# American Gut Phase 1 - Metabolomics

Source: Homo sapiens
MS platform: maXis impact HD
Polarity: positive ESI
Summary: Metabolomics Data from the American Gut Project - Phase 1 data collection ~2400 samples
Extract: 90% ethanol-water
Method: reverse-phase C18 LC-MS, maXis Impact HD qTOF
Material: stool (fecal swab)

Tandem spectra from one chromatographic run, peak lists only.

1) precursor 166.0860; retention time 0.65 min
120.080 999
166.088 727
84.958 221
103.057 123
121.088 117
136.953 91
143.994 88
116.961 80
143.966 59
102.972 45
120.979 45

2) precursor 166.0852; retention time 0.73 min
120.080 999
166.089 498
84.958 141
132.024 102
136.945 70
114.967 68
149.060 56
162.014 56
125.987 44

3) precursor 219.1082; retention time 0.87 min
217.106 999
219.105 503
194.943 144
165.008 140
195.056 132
217.054 95
176.949 91
191.023 91
163.912 87
120.924 78
134.945 78

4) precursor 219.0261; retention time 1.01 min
217.105 999
186.930 276
195.029 267
172.943 250
154.952 215
194.955 190
138.091 172
147.069 138

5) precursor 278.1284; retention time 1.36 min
259.114 999
191.090 562
145.063 515
198.102 484
209.948 359
255.871 343
181.042 250

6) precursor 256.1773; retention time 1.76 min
239.148 999
177.111 200
89.057 183
133.093 150
195.125 150
240.148 108
221.139 64
245.102 64
197.074 57
193.014 55
107.068 53
214.862 51
241.155 48
240.109 46

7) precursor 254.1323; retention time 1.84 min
239.148 999
133.085 477
89.059 387
103.038 193
207.124 173
177.114 70
131.069 57
121.087 53
147.064 39
119.071 38
104.039 34
195.123 34
87.044 29
113.039 24

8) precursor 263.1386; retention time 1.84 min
261.130 999
263.137 269
260.963 17
232.889 16
229.144 15
173.961 12
103.037 11
209.758 10

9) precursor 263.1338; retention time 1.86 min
261.130 999
263.135 179
133.088 28
220.928 24
235.001 24
261.082 24
233.068 21
203.007 20
260.929 19
152.953 18
154.940 18
218.956 15
237.916 12

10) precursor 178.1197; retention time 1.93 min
167.028 999
119.046 843
149.012 812
130.991 780
95.084 749
133.065 718
141.953 624

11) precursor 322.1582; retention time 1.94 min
303.143 999
322.159 317
311.939 115
107.086 98
129.012 98
207.083 95
143.073 84
149.007 84
295.967 84
286.985 81
304.136 81
303.679 78
183.142 74
277.103 74

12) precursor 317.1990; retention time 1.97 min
87.043 999
175.097 824
263.148 755
264.152 179
281.160 156
89.054 148
88.046 125
131.067 121
202.146 105
245.138 103
79.096 84
194.941 68
95.047 66
257.022 60

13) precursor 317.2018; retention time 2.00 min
87.043 999
263.148 483
175.097 369
131.070 124
264.155 118
281.164 88
219.121 57
89.059 50
288.146 34
133.089 34
132.072 33
113.057 31
200.917 31
233.080 29

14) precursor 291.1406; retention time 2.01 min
291.142 999
259.115 571
117.977 60
172.908 58
179.145 54
289.112 44
197.125 42
228.209 38
259.081 38
272.126 36

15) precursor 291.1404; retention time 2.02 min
291.140 999
259.113 604
151.089 89
289.117 85
137.007 82
227.193 82
152.101 70
276.103 70
103.037 67
174.897 65
241.046 60
260.120 57
132.962 50
254.942 45

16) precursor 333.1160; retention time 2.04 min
333.118 999
245.105 141
133.083 86
187.062 69
289.092 64
305.091 62
152.146 60
278.919 57
159.021 55
264.956 51
317.118 51
297.021 46
309.962 44
314.935 44

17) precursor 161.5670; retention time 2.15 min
139.051 999
148.057 886
126.041 375
119.002 320
113.043 186
117.038 168
145.014 107
117.125 105
80.944 102
140.066 99
135.050 96
87.044 78
117.109 75
137.986 73

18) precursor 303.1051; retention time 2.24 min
303.105 999
257.034 88
134.084 77
284.177 74
260.999 68
277.990 54
259.080 46
203.106 41
280.099 38
149.012 36
208.954 34
216.093 34
232.931 34
173.982 28

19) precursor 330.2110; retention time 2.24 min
263.150 999
87.046 592
175.093 336
265.122 219
311.131 207
89.058 200
251.140 148
281.169 145
206.153 120
86.058 114
165.078 102
148.123 92
306.932 92
243.121 83

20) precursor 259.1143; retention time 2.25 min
259.112 999
199.014 84
234.951 78
242.133 69
123.117 60
257.196 48

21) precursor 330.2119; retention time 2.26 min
87.044 999
263.148 740
175.098 673
281.162 136
133.090 121
330.212 110
264.158 86
265.141 82
106.073 76
245.142 76
231.097 67
80.945 63
282.920 61
218.986 60

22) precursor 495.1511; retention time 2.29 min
495.148 999
375.201 102
493.177 50
468.193 39
151.113 32
471.880 30
353.897 29
392.211 29
159.114 26
215.077 26
393.087 26
399.088 26
470.311 26
105.066 25

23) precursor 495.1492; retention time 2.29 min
495.147 999
375.198 147
493.135 46
449.251 43
435.279 39
375.286 38
222.897 37
211.956 35
253.042 35
135.074 33
355.205 33
160.919 30
124.997 28
284.084 28

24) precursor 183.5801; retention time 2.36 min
161.066 999
139.052 363
126.043 264
181.036 229
145.018 178
163.024 166
141.958 123
135.048 104
137.014 97
143.003 93
123.082 83
100.990 81
124.993 79
165.133 76

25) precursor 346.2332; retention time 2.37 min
327.201 999
133.085 396
89.059 396
328.205 289
177.111 158
344.226 60
221.139 43
134.089 38
329.204 37
239.148 28
283.175 27
90.063 24
178.117 24
309.190 14

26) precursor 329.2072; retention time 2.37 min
133.085 999
89.059 934
327.200 876
177.112 436
283.175 123
134.088 88
221.138 82
239.150 63
90.063 43
329.208 35
87.045 31
133.055 22
265.162 22
284.175 21

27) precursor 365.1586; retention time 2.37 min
363.162 999
305.157 122
365.160 80
306.162 21

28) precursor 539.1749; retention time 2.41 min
539.173 999
419.227 162
439.241 68
437.237 55
476.795 45
435.217 40
140.073 37
537.180 33
177.109 32
268.100 31
433.874 31
396.024 30
521.187 28
442.033 27

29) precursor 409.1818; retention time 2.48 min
407.189 999
409.184 520
363.167 24
275.112 19
365.152 16
349.193 14
362.068 12
231.094 12
319.093 12
407.006 12
207.053 11
305.165 10

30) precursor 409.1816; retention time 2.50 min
407.188 999
409.185 196
349.184 93
350.187 11
407.090 11

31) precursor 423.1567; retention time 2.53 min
421.169 999
423.159 562
363.167 91
305.162 62
321.120 46
364.159 43
214.039 42
207.055 41
364.193 40
377.405 33
132.967 31
254.908 31
273.089 31
213.979 29

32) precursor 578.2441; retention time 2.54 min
481.260 999
482.264 393
483.265 63
251.086 43
466.050 43
484.266 43
561.213 40
370.818 35
414.126 34
495.192 33
346.169 31
453.199 31
166.994 29
498.228 29

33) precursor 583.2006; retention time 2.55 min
583.193 999
481.260 262
567.285 149
481.711 143
300.998 119
385.137 116
89.059 110
308.693 107
435.739 107
463.239 104
483.295 98
479.141 95
289.038 92
503.277 92

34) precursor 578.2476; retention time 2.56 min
481.265 999
482.271 134
372.665 67
497.224 65
152.069 61
233.068 60
419.116 51
135.093 47
526.867 44
89.059 43
251.029 43
325.276 43
340.027 41
563.242 41

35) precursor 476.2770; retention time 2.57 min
390.810 999
87.044 893
133.082 893
395.905 850
459.242 850
89.057 786
323.939 765
460.249 701
109.097 659
459.278 638
133.101 617
317.157 617
476.274 617
194.944 595

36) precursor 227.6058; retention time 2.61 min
205.091 999
183.078 771
161.064 438
163.028 312
207.053 259
189.043 209
181.039 144
148.056 137
145.018 119
139.057 105
174.075 90
225.065 63
205.036 55
225.045 49

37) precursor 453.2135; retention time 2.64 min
451.214 999
393.211 143
453.215 97
394.213 16

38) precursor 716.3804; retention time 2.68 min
699.357 999
700.371 303
701.354 215
700.287 155
145.057 130
569.325 123
245.136 108
299.016 105
555.111 93
713.334 93
154.036 83
344.078 83
692.485 83
530.065 80

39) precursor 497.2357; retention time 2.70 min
495.242 999
497.236 531
393.212 33
451.210 31
332.025 13
261.122 11

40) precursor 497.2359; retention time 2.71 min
495.241 999
497.237 625
163.029 11
319.135 10

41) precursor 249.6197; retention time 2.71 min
227.104 999
183.078 533
205.091 497
207.054 390
163.027 291
233.069 253
181.038 211
196.087 177
161.064 161
189.043 157
145.015 115
139.056 95
148.059 84
225.064 81

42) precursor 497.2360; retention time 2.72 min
495.241 999
497.238 279
437.238 66
438.239 11
275.117 10
363.162 10

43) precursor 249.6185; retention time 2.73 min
227.105 999
207.054 340
205.090 225
189.042 216
183.075 197
163.026 191
161.064 183
145.015 182
233.071 179
174.076 86
148.055 81
126.054 72
196.086 63
139.052 61

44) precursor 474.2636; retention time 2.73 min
459.280 999
89.059 379
133.085 368
177.112 181
460.284 135
221.138 60
265.164 36
415.252 34
371.229 24
87.043 21
309.190 18
131.070 16
103.039 16
327.201 15

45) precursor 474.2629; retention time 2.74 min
459.280 999
133.085 440
89.059 419
177.112 178
460.283 138
221.138 54
103.038 44
415.253 31
87.043 28
371.228 27
265.164 24
283.175 20
134.089 18
353.218 18

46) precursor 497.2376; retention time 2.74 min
495.241 999
497.240 116
437.235 101
438.240 23

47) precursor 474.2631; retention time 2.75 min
459.280 999
133.085 330
89.059 257
177.112 189
460.283 140
221.137 62
103.038 41
265.164 34
415.257 33
371.229 22
134.090 21
309.188 19
87.043 19
353.218 17

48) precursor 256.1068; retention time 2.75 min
256.105 999
205.092 290
207.058 234
161.065 211
183.079 205
163.032 176
251.079 163
139.048 117
147.038 104
152.046 101
158.928 101
165.098 101
145.016 98
146.035 98

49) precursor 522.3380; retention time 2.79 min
503.306 999
520.332 903
133.085 490
89.059 472
504.309 226
177.112 221
221.138 64
522.338 57
505.311 45
265.165 38
87.043 33
309.190 30
459.279 29
134.089 22

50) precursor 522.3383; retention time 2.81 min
503.307 999
520.333 924
133.085 528
89.059 509
177.112 241
504.310 225
221.138 68
505.312 54
522.338 51
265.164 39
134.089 34
87.043 32
309.190 30
459.279 29

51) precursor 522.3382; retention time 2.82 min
503.306 999
520.332 916
133.085 476
89.059 460
504.310 229
177.112 208
221.138 67
505.311 54
522.338 49
87.043 37
134.089 34
265.165 32
309.191 29
459.278 25

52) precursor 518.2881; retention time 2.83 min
503.306 999
133.085 430
89.059 421
177.112 205
504.309 156
221.138 60
87.044 43
131.071 30
103.038 29
459.283 28
265.165 28
134.089 25
415.254 25
309.191 23

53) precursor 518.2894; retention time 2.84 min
503.306 999
133.086 462
89.059 383
177.112 194
504.310 138
221.138 58
103.038 48
87.044 34
265.164 31
459.277 27
309.189 24
415.253 23
134.088 21
175.097 21

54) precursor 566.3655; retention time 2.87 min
564.359 999
547.333 669
133.085 194
548.336 173
89.059 145
177.112 129
566.366 66
221.137 48
549.339 39
265.164 31
309.191 25
353.217 21
503.305 18
459.281 14

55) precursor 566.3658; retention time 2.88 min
564.360 999
547.333 670
133.085 339
89.059 301
548.336 168
177.112 146
566.365 59
221.138 48
549.339 42
265.164 27
87.043 26
309.190 24
134.089 23
131.070 19

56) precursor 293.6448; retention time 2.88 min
271.132 999
251.080 637
207.054 433
277.096 327
249.119 257
163.028 197
233.071 195
218.097 193
189.045 189
174.071 176
89.057 168
196.083 147
183.080 143
139.052 136

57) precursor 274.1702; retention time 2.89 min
89.059 999
133.084 857
177.111 476
124.080 386
155.100 327
102.068 282
146.094 204
274.173 149
221.134 133
134.090 130
107.068 114
246.955 114
111.076 99
204.152 99

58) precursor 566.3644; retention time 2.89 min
564.359 999
547.332 673
133.085 314
89.059 283
548.336 170
177.112 138
566.364 63
221.137 46
549.338 37
265.165 30
87.043 26
309.190 20
134.089 18
353.216 18

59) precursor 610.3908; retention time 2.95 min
608.385 999
591.359 456
133.085 248
89.059 230
592.362 134
177.111 108
610.390 73
221.138 30
593.365 24
87.043 24
265.163 19
131.070 17
309.190 15
134.089 14

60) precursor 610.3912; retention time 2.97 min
608.385 999
591.359 462
133.085 252
89.059 238
592.362 128
177.112 113
610.391 69
221.138 34
593.363 29
87.043 26
134.089 17
265.164 17
309.191 15
131.070 15

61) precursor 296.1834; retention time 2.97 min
89.059 999
133.085 719
177.112 234
80.053 190
124.081 152
155.102 110
168.110 103
102.066 101
90.062 80
146.097 73
111.069 62
87.040 61
134.086 59
221.137 48

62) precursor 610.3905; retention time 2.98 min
608.385 999
591.359 412
133.085 215
89.059 187
592.362 110
177.112 92
610.391 64
221.138 29
593.363 24
265.162 19
87.043 18
134.090 17
131.070 13
353.219 11

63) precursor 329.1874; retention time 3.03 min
89.059 999
133.085 745
177.112 424
144.077 370
166.089 353
329.185 144
188.103 122
90.062 110
155.098 98
210.114 98
178.116 89
221.135 72
111.074 61
91.065 58

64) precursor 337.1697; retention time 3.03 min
337.169 999
89.059 302
133.085 246
166.090 92
315.157 79
329.189 74
144.075 74
177.111 66
188.102 62
277.096 61
207.054 58
251.078 55
155.099 45
233.069 45

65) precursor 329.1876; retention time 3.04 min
89.059 999
133.085 718
166.089 374
188.104 362
177.109 354
144.075 296
329.185 170
90.061 165
283.174 130
221.138 116
210.117 109
178.116 107
318.696 101
107.071 92

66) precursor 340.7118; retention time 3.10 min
89.059 999
133.085 899
177.112 490
155.099 228
80.054 167
102.067 151
124.080 146
221.138 102
199.126 87
146.095 82
90.063 50
87.045 43
134.089 41
178.119 38

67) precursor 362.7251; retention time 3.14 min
89.059 999
133.085 797
177.112 387
124.080 200
155.099 169
80.054 157
102.067 133
221.139 114
87.043 83
146.093 81
199.125 59
90.061 51
178.116 40
164.103 37

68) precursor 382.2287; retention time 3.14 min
89.059 999
133.085 746
188.103 424
166.090 400
373.215 373
177.112 352
144.077 349
210.115 242
232.130 161
373.716 150
178.113 113
254.143 112
221.141 106
359.182 101

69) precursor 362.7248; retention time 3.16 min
89.059 999
133.086 876
177.112 444
102.066 198
155.099 144
124.080 143
80.054 122
146.094 93
87.043 85
199.125 79
111.073 61
221.137 56
142.092 36
164.104 34

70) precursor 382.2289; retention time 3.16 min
89.059 999
133.085 765
166.090 477
373.214 392
144.077 337
188.103 312
177.111 262
373.717 204
210.117 190
232.130 134
254.142 108
178.115 93
134.089 87
221.141 65

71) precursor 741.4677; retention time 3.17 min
133.085 999
741.469 886
89.058 765
723.439 586
177.112 314
87.043 157
724.441 151
131.069 100
221.136 92
175.096 89
134.089 59
239.147 55
309.190 47
90.063 45

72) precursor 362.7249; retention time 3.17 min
89.059 999
133.084 683
177.112 410
155.101 251
80.054 219
102.068 159
87.042 158
124.079 154
146.093 142
221.135 114
199.126 106
111.074 103
135.097 55
168.108 55

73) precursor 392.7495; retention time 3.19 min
89.059 999
133.085 899
177.111 619
221.138 261
199.126 242
384.237 224
155.099 218
124.080 137
243.151 130
102.067 116
80.054 85
265.163 84
146.094 81
87.042 78

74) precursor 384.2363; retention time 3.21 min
89.059 999
133.085 903
177.111 590
155.098 275
102.067 258
124.081 161
80.053 160
146.094 124
221.137 100
134.089 95
87.045 66
131.069 65
178.111 61
199.126 51

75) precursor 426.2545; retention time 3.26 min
89.059 999
133.086 954
417.238 508
177.112 404
166.090 383
188.104 336
144.077 327
417.743 235
406.752 229
232.128 203
254.142 194
210.117 189
221.139 159
415.268 126

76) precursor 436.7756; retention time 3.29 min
89.059 999
133.085 833
177.112 588
221.139 248
199.126 181
435.225 168
155.099 156
428.261 154
166.091 130
188.102 97
243.151 88
124.080 85
87.042 83
265.165 75

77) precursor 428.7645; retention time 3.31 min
133.085 999
89.059 928
177.111 602
155.099 246
199.125 190
124.080 161
221.138 159
102.068 125
87.042 104
80.053 94
146.094 90
168.107 75
134.087 65
178.117 62

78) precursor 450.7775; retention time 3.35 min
133.086 999
89.059 956
177.111 557
155.099 311
221.137 231
146.094 201
199.125 191
102.067 189
124.081 156
80.053 102
243.151 89
131.073 85
87.043 68
168.105 53

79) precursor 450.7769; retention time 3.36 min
133.085 999
89.059 821
177.111 655
199.124 199
155.098 150
221.138 149
124.080 143
102.067 127
146.092 110
80.054 109
90.062 62
133.062 50
131.066 49
134.089 49

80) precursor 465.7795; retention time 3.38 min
133.085 999
89.058 916
177.112 834
221.138 495
243.152 314
458.791 293
199.125 281
87.042 280
103.037 235
450.275 229
459.291 174
102.068 151
134.089 103
265.162 93

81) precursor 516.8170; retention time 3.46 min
133.085 999
89.059 830
177.112 615
199.127 270
221.138 199
155.099 194
102.068 132
103.038 118
87.041 98
210.119 97
124.079 96
505.798 95
243.150 80
80.055 79

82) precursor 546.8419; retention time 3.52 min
133.085 999
89.059 788
177.111 545
221.138 273
199.125 170
243.153 164
265.164 121
546.841 104
87.042 88
80.053 85
545.288 80
538.333 74
144.077 61
102.066 59

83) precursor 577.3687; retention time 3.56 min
133.086 999
568.858 937
89.058 908
569.358 655
177.112 575
577.369 568
571.331 382
560.344 278
221.137 249
103.038 221
569.857 184
87.044 154
265.164 150
560.837 145

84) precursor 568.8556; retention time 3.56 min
133.085 999
89.059 851
177.113 403
568.858 241
221.139 233
243.151 132
117.089 113
155.100 112
265.161 110
567.302 97
254.143 94
208.134 93
353.219 86
131.070 82

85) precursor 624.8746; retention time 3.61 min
622.029 999
133.085 248
89.059 233
623.031 179
613.384 141
621.394 128
177.112 125
621.897 125
615.359 97
540.007 82
612.880 77
624.875 62
221.136 57
615.860 50

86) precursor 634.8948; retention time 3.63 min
133.085 999
89.059 967
177.113 518
221.139 332
634.891 326
633.339 131
131.070 123
102.068 114
265.164 96
87.042 92
230.153 81
144.073 81
178.116 80
353.217 77

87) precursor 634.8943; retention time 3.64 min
133.086 999
89.058 715
177.113 370
87.043 281
221.138 211
199.128 209
243.153 204
265.165 183
634.897 183
633.345 129
103.039 118
117.090 107
254.141 94
210.116 92

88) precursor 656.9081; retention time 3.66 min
133.086 999
89.058 803
177.112 535
656.909 372
221.137 298
265.166 241
87.043 221
243.152 116
655.359 96
199.128 94
134.090 86
188.105 85
175.097 85
178.115 84

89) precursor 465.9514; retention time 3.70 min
133.085 999
89.059 877
177.112 606
155.100 392
124.080 324
199.124 294
146.095 262
221.139 241
87.043 218
215.124 177
166.092 168
80.054 156
254.145 152
111.072 135

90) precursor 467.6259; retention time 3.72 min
215.127 999
89.060 506
133.085 436
177.112 372
435.259 207
221.139 189
453.268 141
124.079 123
102.067 117
155.099 104
199.126 99
166.089 89
80.054 86
188.105 76

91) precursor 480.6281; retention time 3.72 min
133.086 999
89.059 667
177.112 621
144.075 276
221.139 262
124.081 187
232.130 169
254.141 164
166.091 162
243.145 143
199.127 136
188.101 118
210.114 114
265.163 107
